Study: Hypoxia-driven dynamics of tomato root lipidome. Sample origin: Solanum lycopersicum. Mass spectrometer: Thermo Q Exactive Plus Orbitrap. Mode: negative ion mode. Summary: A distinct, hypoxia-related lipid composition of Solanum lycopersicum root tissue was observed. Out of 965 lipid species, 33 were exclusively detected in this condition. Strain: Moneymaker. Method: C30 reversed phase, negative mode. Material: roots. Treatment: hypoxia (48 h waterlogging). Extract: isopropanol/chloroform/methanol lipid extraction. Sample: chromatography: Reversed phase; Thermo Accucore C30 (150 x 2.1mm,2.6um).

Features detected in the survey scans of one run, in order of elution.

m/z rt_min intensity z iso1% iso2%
134.8933 9.28 2.2e5 - - -
829.4872 9.28 6.0e4 - - -
112.9799 9.29 1.4e5 - - -
113.9875 9.31 4.6e5 - - -
112.9807 9.32 1.2e5 - - -
180.9724 9.32 7.7e4 - - -
112.9456 9.33 1.3e5 - - -
158.9896 9.33 9.2e4 - - -
248.9602 9.36 1.6e5 - - -
149.9357 9.37 3.2e5 - - -
146.0236 9.37 5.8e4 - - -
112.9800 9.38 1.3e5 - - -
633.4371 9.38 1.1e5 1 43 -
708.4611 9.38 8.9e4 - - -
117.9176 9.40 1.6e5 - - -
113.9875 9.40 4.5e5 - - -
149.9357 9.40 3.5e5 - - -
158.9897 9.40 9.0e4 - - -
109.0662 9.40 8.8e4 - - -
231.9312 9.42 1.3e5 - - -
477.3948 9.42 6.4e4 1 29 -
113.9248 9.43 2.2e5 - - -
638.4401 9.43 1.4e5 1 33 -
112.9802 9.43 1.3e5 - - -
112.9444 9.43 9.8e4 - - -
116.9195 9.44 5.1e5 - - -
113.0221 9.44 1.1e5 - - -
112.9808 9.46 1.2e5 - - -
113.9874 9.47 3.8e5 - - -
112.9801 9.47 1.3e5 - - -
103.0386 9.47 9.9e4 - - -
146.9222 9.49 1.1e5 - - -
117.9349 9.50 2.3e5 - - -
839.4980 9.54 1.8e5 1 49 18
112.9445 9.57 9.3e4 - - -
817.4874 9.57 1.5e5 1 44 14
109.0663 9.57 1.3e5 - - -
109.1778 9.57 7.5e4 - - -
113.9875 9.58 3.7e5 - - -
117.9176 9.58 1.7e5 - - -
